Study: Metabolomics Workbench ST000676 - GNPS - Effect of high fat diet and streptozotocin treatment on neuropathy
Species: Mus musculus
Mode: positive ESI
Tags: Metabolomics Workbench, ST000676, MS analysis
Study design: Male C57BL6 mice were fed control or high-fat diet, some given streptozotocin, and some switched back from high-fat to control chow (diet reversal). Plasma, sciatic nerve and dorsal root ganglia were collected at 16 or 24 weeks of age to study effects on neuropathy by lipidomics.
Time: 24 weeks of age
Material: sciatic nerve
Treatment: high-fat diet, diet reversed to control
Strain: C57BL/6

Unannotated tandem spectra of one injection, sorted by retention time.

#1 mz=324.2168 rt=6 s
MZ, norm. int.
149.0190, 1.00
279.1500, 0.89
205.0804, 0.42
279.0840, 0.11
289.1581, 0.10
223.1033, 0.09
307.1780, 0.06
263.9774, 0.06
282.1683, 0.04
307.2532, 0.03
282.1829, 0.03
262.9741, 0.03
231.1063, 0.03
266.1281, 0.03
201.0377, 0.03
180.0715, 0.03
131.0667, 0.03
307.2234, 0.03
121.0279, 0.02
181.0569, 0.02
282.1358, 0.02
240.1290, 0.02
306.2010, 0.02
101.0570, 0.02
222.0835, 0.02

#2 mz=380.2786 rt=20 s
MZ, norm. int.
102.1257, 1.00
251.0394, 0.09
363.3036, 0.06
338.9576, 0.04
363.1583, 0.04
149.0198, 0.04
195.1184, 0.03
345.1469, 0.03
60.0822, 0.03
279.0840, 0.03

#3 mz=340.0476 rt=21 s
MZ, norm. int.
179.0408, 1.00
181.0378, 0.39
177.0443, 0.32
287.0398, 0.15
285.0453, 0.12
88.0639, 0.10
71.0376, 0.10
232.0443, 0.10
73.0370, 0.08
90.0630, 0.07
234.0407, 0.06
340.0518, 0.05
196.0682, 0.05
143.0679, 0.04
141.0682, 0.04
107.0889, 0.03
124.0379, 0.03
323.2069, 0.03
230.0481, 0.02
322.1255, 0.02
323.1200, 0.02
126.0429, 0.02
198.0586, 0.02

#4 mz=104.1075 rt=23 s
MZ, norm. int.
104.1054, 1.00
60.0823, 0.62
58.0671, 0.45
59.0749, 0.04

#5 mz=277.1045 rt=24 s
MZ, norm. int.
277.1046, 1.00
112.8966, 0.64
136.9407, 0.04

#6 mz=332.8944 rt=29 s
MZ, norm. int.
136.9400, 1.00
234.9155, 0.91
332.8946, 0.45
234.1755, 0.02

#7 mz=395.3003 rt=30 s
MZ, norm. int.
378.2668, 1.00
395.2957, 0.21
104.1075, 0.11
304.1939, 0.05
296.9300, 0.04
350.8983, 0.03
277.1873, 0.03
138.9375, 0.02

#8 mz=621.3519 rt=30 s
MZ, norm. int.
330.1581, 1.00
621.3600, 0.28
425.1356, 0.14

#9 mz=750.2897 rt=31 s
MZ, norm. int.
364.1202, 1.00
425.1370, 0.26
750.2932, 0.25

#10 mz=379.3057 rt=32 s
MZ, norm. int.
379.3058, 1.00
88.1125, 0.45
362.1228, 0.29
362.2427, 0.21
344.2318, 0.20
304.2041, 0.18
305.1985, 0.07
278.1848, 0.04
330.2149, 0.04
292.2079, 0.04
304.1857, 0.04
296.9185, 0.03
334.9270, 0.03
164.0170, 0.03
260.1718, 0.02
297.1484, 0.02
295.1938, 0.02
220.1391, 0.02
292.1927, 0.02
116.0580, 0.02
296.1915, 0.02
281.1102, 0.02
278.0745, 0.02
361.2416, 0.02
211.1333, 0.02
209.1221, 0.02
260.1827, 0.02
276.1830, 0.01

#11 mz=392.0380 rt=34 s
MZ, norm. int.
375.2494, 1.00
376.2588, 0.71
374.2462, 0.25
374.2654, 0.11
149.0190, 0.10
150.0272, 0.09
291.1853, 0.08
279.1588, 0.06
149.0292, 0.05
377.2592, 0.04
375.2073, 0.04
207.1189, 0.04
357.2657, 0.04
119.0872, 0.03
375.2201, 0.02

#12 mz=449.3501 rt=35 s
MZ, norm. int.
449.3506, 1.00
74.0974, 0.12
376.2607, 0.10
297.1400, 0.01
298.1395, 0.01
88.1108, 0.01
432.2379, 0.01
330.2264, 0.01

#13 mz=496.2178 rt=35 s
MZ, norm. int.
414.2166, 1.00
398.2406, 0.12
496.2176, 0.12

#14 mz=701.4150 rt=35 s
MZ, norm. int.
376.2602, 1.00
701.4156, 0.73
326.1613, 0.11

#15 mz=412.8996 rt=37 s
MZ, norm. int.
88.1130, 1.00
396.2294, 0.74
378.2231, 0.13
338.1598, 0.13
378.1951, 0.10
326.1681, 0.04
176.8732, 0.04
331.1976, 0.03
279.1219, 0.02

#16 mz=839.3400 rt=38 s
MZ, norm. int.
453.1683, 1.00
464.3683, 0.67
463.3654, 0.58
425.1367, 0.30
839.3406, 0.22
88.1125, 0.02

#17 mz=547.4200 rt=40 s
MZ, norm. int.
376.2616, 1.00
172.1690, 0.16
172.2050, 0.09
530.3839, 0.03

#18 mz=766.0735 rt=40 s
MZ, norm. int.
454.1679, 1.00
414.2178, 0.64
393.2886, 0.48
376.2581, 0.44
453.1798, 0.32
391.2796, 0.15
391.3221, 0.15
453.1594, 0.10
398.2455, 0.10
376.2704, 0.10
352.2131, 0.05

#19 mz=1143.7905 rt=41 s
MZ, norm. int.
768.5411, 1.00
393.2871, 0.92
376.2599, 0.51
1143.7949, 0.34
751.5118, 0.31

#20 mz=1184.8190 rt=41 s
MZ, norm. int.
434.3113, 1.00
809.5635, 0.54
1184.8273, 0.32

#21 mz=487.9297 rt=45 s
MZ, norm. int.
300.2772, 1.00
460.4143, 0.63
376.2595, 0.42
486.4261, 0.26
140.1427, 0.13
348.2906, 0.06
263.7343, 0.06
58.0674, 0.06
321.2755, 0.06
347.2897, 0.05
300.7792, 0.04
374.3081, 0.04
486.3546, 0.02

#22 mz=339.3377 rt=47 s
MZ, norm. int.
339.3371, 1.00
140.1427, 0.12
58.0680, 0.05
256.9657, 0.03
304.2390, 0.03
158.9957, 0.02
278.9569, 0.01
321.2452, 0.01
322.1899, 0.01
59.0627, 0.01
121.0339, 0.01
321.1497, 0.01
219.0172, 0.01
149.0591, 0.01
303.2331, 0.01
98.9775, 0.01
175.1106, 0.01

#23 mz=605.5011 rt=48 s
MZ, norm. int.
605.5013, 1.00
230.2468, 0.85
300.2797, 0.03
442.3364, 0.02

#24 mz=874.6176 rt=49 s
MZ, norm. int.
460.4133, 1.00
874.6267, 0.57
689.6420, 0.25

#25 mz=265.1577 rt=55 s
MZ, norm. int.
265.1581, 1.00
149.0229, 0.54
247.2025, 0.13
121.0251, 0.10
229.1872, 0.09
149.0637, 0.08
219.1444, 0.07
248.1751, 0.06
205.0869, 0.05
177.1275, 0.04
119.0840, 0.04
151.1067, 0.04
123.1158, 0.04
189.1570, 0.04
149.0974, 0.03
147.1186, 0.03
144.9286, 0.03
137.0955, 0.03
105.0680, 0.03
91.0526, 0.03
161.1357, 0.03
153.0676, 0.02
81.0689, 0.02
93.0316, 0.02
55.0601, 0.01
109.0975, 0.01
88.0197, 0.01

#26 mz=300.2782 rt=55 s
MZ, norm. int.
300.2782, 1.00
140.1431, 0.20
58.0683, 0.20
209.1519, 0.08
235.1664, 0.08
263.7335, 0.07
275.1979, 0.03
265.2201, 0.02
261.1841, 0.02
283.2274, 0.02
171.1263, 0.01
259.1688, 0.01
123.1181, 0.01
127.0717, 0.01
139.0752, 0.01
283.1734, 0.01
282.2732, 0.01
57.0734, 0.01
134.0729, 0.01
84.0828, 0.01

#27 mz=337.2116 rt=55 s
MZ, norm. int.
59.0627, 1.00
279.0937, 0.08
187.0815, 0.04
215.1045, 0.04
159.0855, 0.04
161.0979, 0.03
319.2254, 0.03
319.2733, 0.03
175.0768, 0.02
250.2148, 0.02
121.1069, 0.02
236.1396, 0.02
302.2216, 0.02

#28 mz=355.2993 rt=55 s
MZ, norm. int.
325.2618, 1.00
59.0634, 0.43
295.1885, 0.33
121.0316, 0.31
338.1906, 0.26
337.2717, 0.26
205.1230, 0.25
255.1383, 0.24
198.1241, 0.24
319.2829, 0.24
230.2481, 0.23
149.0594, 0.22
338.3304, 0.21
337.2284, 0.20
312.2622, 0.20
121.0993, 0.18
240.1750, 0.18
295.0895, 0.16
233.1114, 0.16
81.0743, 0.15
319.2634, 0.15
219.9768, 0.14
233.1257, 0.13
291.0514, 0.13
177.0861, 0.13
225.1473, 0.11
193.0972, 0.11
340.2735, 0.11

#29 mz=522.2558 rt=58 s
MZ, norm. int.
505.2168, 1.00
304.2032, 0.41
385.1671, 0.34
305.2038, 0.25
105.0720, 0.21
265.1023, 0.21
505.3150, 0.18
119.0478, 0.16
202.1335, 0.13
505.3326, 0.08
337.2603, 0.08
449.1338, 0.08
399.1412, 0.07
230.2533, 0.06
149.0267, 0.06
421.1463, 0.06
265.1150, 0.06
505.2602, 0.05
462.1473, 0.05
393.0890, 0.04
205.0888, 0.04
201.1209, 0.04
449.1547, 0.04
305.1840, 0.04
88.1125, 0.03
244.1797, 0.03
244.2669, 0.03
487.2119, 0.03

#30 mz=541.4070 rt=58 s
MZ, norm. int.
541.4097, 1.00
292.1997, 0.24
454.3031, 0.16
88.1135, 0.07
262.9855, 0.06
163.1104, 0.05
263.1768, 0.05
301.1389, 0.04
481.1920, 0.03
483.3207, 0.02
481.2316, 0.02
440.1649, 0.02
242.2845, 0.02
135.0829, 0.02
230.2447, 0.02
125.0039, 0.01
239.1410, 0.01
59.0644, 0.01
104.9950, 0.01
209.1350, 0.01
129.1028, 0.01
127.0932, 0.01
468.2143, 0.01
317.1165, 0.01
263.2478, 0.01

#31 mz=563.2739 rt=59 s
MZ, norm. int.
563.2758, 1.00
59.0626, 0.06
462.1848, 0.04
304.2028, 0.02
201.1264, 0.01
527.3746, 0.01
285.2924, 0.01
285.2006, 0.01
403.1186, 0.01
285.1725, 0.01

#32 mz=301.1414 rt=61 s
MZ, norm. int.
301.1411, 1.00
58.0679, 0.04
140.1432, 0.04
180.9774, 0.02
209.1507, 0.02
235.1673, 0.01
141.1455, 0.01
264.2307, 0.01
284.2864, 0.01
266.2009, 0.01
261.1866, 0.01

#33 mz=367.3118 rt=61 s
MZ, norm. int.
367.3102, 1.00
88.1129, 0.23
89.1163, 0.10
149.0587, 0.05
121.0263, 0.02
161.0925, 0.02
349.2709, 0.02
183.1146, 0.01
349.1810, 0.01
245.1164, 0.01
307.1828, 0.01
322.3048, 0.01
350.1802, 0.01
349.2458, 0.01
59.0604, 0.01
321.2863, 0.01
199.1034, 0.01
307.1903, 0.01
203.1501, 0.01
217.1358, 0.01
135.0832, 0.01
88.0810, 0.01
352.2660, 0.01
350.1525, 0.01
350.2845, 0.01
337.2474, 0.01
334.2036, 0.01
323.1643, 0.01

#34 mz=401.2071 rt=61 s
MZ, norm. int.
401.2088, 1.00
59.0634, 0.64
88.1124, 0.49
383.2585, 0.20
341.0893, 0.15
296.9470, 0.12
89.1128, 0.08
229.1654, 0.05
285.1881, 0.04
340.9916, 0.03
149.1351, 0.02
89.1201, 0.01
319.1105, 0.01

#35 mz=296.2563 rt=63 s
MZ, norm. int.
149.0233, 1.00
279.1577, 0.26
205.0859, 0.17
296.2559, 0.16
121.0278, 0.03

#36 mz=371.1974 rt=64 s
MZ, norm. int.
371.2002, 1.00
59.0630, 0.86
268.2642, 0.27
234.1839, 0.17
178.1603, 0.12
353.2946, 0.11
191.1654, 0.07
178.1219, 0.06
354.3712, 0.05
354.2697, 0.05
275.2667, 0.04
330.2734, 0.04
194.1617, 0.03
353.3517, 0.02
328.2712, 0.02
313.3034, 0.02
311.1568, 0.02
310.3158, 0.02
270.2145, 0.02
57.0751, 0.02

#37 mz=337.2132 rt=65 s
MZ, norm. int.
337.2172, 1.00
59.0633, 0.84
279.1003, 0.10
319.2633, 0.08
319.2346, 0.05
320.1665, 0.04
254.0493, 0.03
254.1496, 0.02
135.0803, 0.02
133.1043, 0.02
133.0638, 0.02

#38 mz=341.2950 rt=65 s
MZ, norm. int.
341.2969, 1.00
268.2064, 0.18
212.1420, 0.08
184.1129, 0.06
238.1609, 0.03
198.1273, 0.02
204.1750, 0.02
324.2621, 0.02
284.2346, 0.01
185.1185, 0.01
301.1366, 0.01
323.2614, 0.01
284.2490, 0.01
214.9447, 0.01
141.0747, 0.01
220.2062, 0.01
229.0491, 0.01
223.1340, 0.01
296.2553, 0.01

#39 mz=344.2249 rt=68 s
MZ, norm. int.
327.0773, 1.00
344.2248, 0.12
309.2762, 0.11
327.0052, 0.09
215.0230, 0.09
295.2321, 0.09
327.1975, 0.08
152.0600, 0.07
327.2919, 0.07
303.1486, 0.06
327.0207, 0.05
251.0083, 0.05
174.9879, 0.05
233.0331, 0.04
228.0935, 0.04
309.2411, 0.04
326.2430, 0.04
164.0793, 0.04
277.2165, 0.04
98.9832, 0.04
267.2346, 0.03
327.2406, 0.03
161.0946, 0.03
302.1516, 0.03
88.1153, 0.02
77.0401, 0.02

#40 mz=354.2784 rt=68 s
MZ, norm. int.
88.1128, 1.00
354.2788, 0.96
337.2739, 0.33
59.0643, 0.07
319.2646, 0.07
253.1440, 0.06
271.9368, 0.04
103.0754, 0.03
241.2296, 0.03
319.2498, 0.03
109.1016, 0.03
337.3073, 0.03
337.2018, 0.03
312.2786, 0.03
58.0692, 0.03
161.1318, 0.03
97.1045, 0.03
191.1836, 0.02
252.1177, 0.02
336.3308, 0.02

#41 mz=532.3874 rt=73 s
MZ, norm. int.
532.3860, 1.00
515.3611, 0.18
403.2271, 0.10
515.3383, 0.06
165.0916, 0.06
277.2109, 0.04
133.0829, 0.04
321.2369, 0.04
233.1856, 0.04
254.2824, 0.03
121.0634, 0.03
277.2274, 0.03
515.4111, 0.02
497.2924, 0.02
209.1095, 0.02
254.2507, 0.02
473.2152, 0.02
133.0903, 0.01
147.0835, 0.01
177.1256, 0.01
57.0742, 0.01

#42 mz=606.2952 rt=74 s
MZ, norm. int.
606.2924, 1.00
547.2194, 0.15
526.4265, 0.14
526.4579, 0.05
509.4066, 0.04
546.2634, 0.03
461.2067, 0.03
547.1976, 0.03
88.1128, 0.02
589.3266, 0.02
571.2886, 0.02
547.2516, 0.02
546.1236, 0.02
162.9545, 0.02
328.1892, 0.01
457.2165, 0.01
589.4558, 0.01
588.4967, 0.01
327.1953, 0.01
571.3629, 0.01
496.2181, 0.01
325.1598, 0.01
305.2063, 0.01
548.2763, 0.01
496.1945, 0.01
367.1988, 0.01
509.3867, 0.01
327.3357, 0.01

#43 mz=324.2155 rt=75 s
MZ, norm. int.
324.2147, 1.00
149.0223, 0.54
279.1642, 0.49
205.0851, 0.16
307.2543, 0.13
306.2878, 0.13
282.1870, 0.10
307.2263, 0.09
279.0823, 0.08
307.1657, 0.07
289.2527, 0.07
203.1423, 0.06
289.2059, 0.06
215.0987, 0.04
306.2699, 0.04
282.1530, 0.03
155.1045, 0.03
223.1095, 0.03
112.0501, 0.03
107.0523, 0.03
139.0086, 0.02
136.0820, 0.02
306.2521, 0.02
282.1708, 0.02
57.0438, 0.02
279.0989, 0.02
57.0731, 0.02
121.0287, 0.02

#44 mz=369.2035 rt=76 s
MZ, norm. int.
312.2662, 1.00
284.2383, 0.87
247.1342, 0.55
255.2092, 0.46
149.0602, 0.38
171.1174, 0.28
351.3299, 0.11
121.0285, 0.10
239.1808, 0.10
327.0768, 0.09
352.2520, 0.08
59.0640, 0.08
352.3010, 0.07
275.2831, 0.07
351.2752, 0.07
143.0844, 0.06
183.1127, 0.06
199.1408, 0.06
301.1461, 0.05
351.2540, 0.05
351.3440, 0.04
273.1842, 0.04
135.0864, 0.04
311.2643, 0.03
305.2994, 0.03
191.1177, 0.03
229.1168, 0.03
145.0665, 0.03

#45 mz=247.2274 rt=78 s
MZ, norm. int.
149.0592, 1.00
121.0307, 0.66
229.1570, 0.56
135.0834, 0.31
177.0903, 0.18
191.1013, 0.16
189.1338, 0.16
107.0467, 0.14
212.1685, 0.13
165.0005, 0.12
127.0510, 0.10
212.1324, 0.10
205.1460, 0.10
175.0994, 0.09
93.0375, 0.09
89.0567, 0.09
146.9154, 0.08
145.0753, 0.08
57.0770, 0.08
120.0867, 0.08
230.1490, 0.07
173.0928, 0.06
108.0501, 0.05
107.0679, 0.05
163.0794, 0.04
83.0852, 0.04
230.1030, 0.04
55.0581, 0.03

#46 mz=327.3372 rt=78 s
MZ, norm. int.
327.3380, 1.00
163.1106, 0.40
135.0794, 0.23
205.1225, 0.17
98.9838, 0.13
107.0491, 0.11
173.1638, 0.11
174.9915, 0.11
309.1842, 0.09
140.1429, 0.08
250.9997, 0.08
149.0611, 0.07
251.0505, 0.07
215.0309, 0.07
233.0336, 0.06
214.2157, 0.06
153.0675, 0.06
295.2222, 0.06
177.1234, 0.06
152.0639, 0.05
58.0674, 0.05
227.0827, 0.04
225.2293, 0.04
309.2747, 0.04
109.0987, 0.03
161.0957, 0.03
229.1056, 0.03
77.0357, 0.03

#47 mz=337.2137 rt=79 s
MZ, norm. int.
59.0626, 1.00
337.2130, 0.89
296.2399, 0.08
135.0789, 0.07
279.0896, 0.06
255.1341, 0.05
203.1443, 0.03
254.1568, 0.03
175.1139, 0.03

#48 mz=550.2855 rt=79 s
MZ, norm. int.
533.2481, 1.00
550.2810, 0.69
272.2552, 0.48
119.0849, 0.35
284.2310, 0.12
491.2669, 0.10
507.2367, 0.06
119.0512, 0.05
506.2216, 0.04
212.2439, 0.04
413.1508, 0.04
399.1782, 0.04
399.1900, 0.04
87.0476, 0.02
135.0806, 0.02

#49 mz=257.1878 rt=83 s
MZ, norm. int.
173.1315, 1.00
201.1246, 0.39
155.1175, 0.37
98.9763, 0.33
107.0517, 0.31
131.0832, 0.31
215.1386, 0.24
173.0928, 0.23
144.1396, 0.22
164.0777, 0.21
196.9161, 0.18
144.0637, 0.17
152.9202, 0.14
131.0455, 0.13
214.1402, 0.13
171.0808, 0.11
214.9552, 0.11
135.0798, 0.11
170.1383, 0.10
145.0631, 0.10
196.9493, 0.10
74.0636, 0.10
240.1366, 0.10
158.0761, 0.09
153.1410, 0.09
240.1180, 0.08
149.0999, 0.07
89.0320, 0.07

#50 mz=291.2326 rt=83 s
MZ, norm. int.
274.1787, 1.00
273.2279, 0.63
109.1060, 0.24
255.2072, 0.23
250.2150, 0.22
144.0805, 0.21
123.0760, 0.20
119.0816, 0.19
163.1119, 0.18
131.0896, 0.16
59.0645, 0.11
184.9861, 0.10
69.0750, 0.09
273.1824, 0.09

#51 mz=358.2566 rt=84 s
MZ, norm. int.
341.0931, 1.00
309.2057, 0.96
256.9642, 0.63
281.2083, 0.48
358.2593, 0.34
285.2388, 0.34
341.3016, 0.19
253.1436, 0.18
221.1183, 0.18
249.1864, 0.11
284.2428, 0.11
193.1199, 0.09
165.0549, 0.08
323.2952, 0.07
225.1458, 0.07
323.1895, 0.07
152.0605, 0.07
123.1146, 0.06
305.2985, 0.06
179.0999, 0.06
175.1092, 0.06
163.1126, 0.05
297.9896, 0.05
341.2791, 0.05
88.1126, 0.05
184.1228, 0.04
285.0956, 0.04
197.0826, 0.04
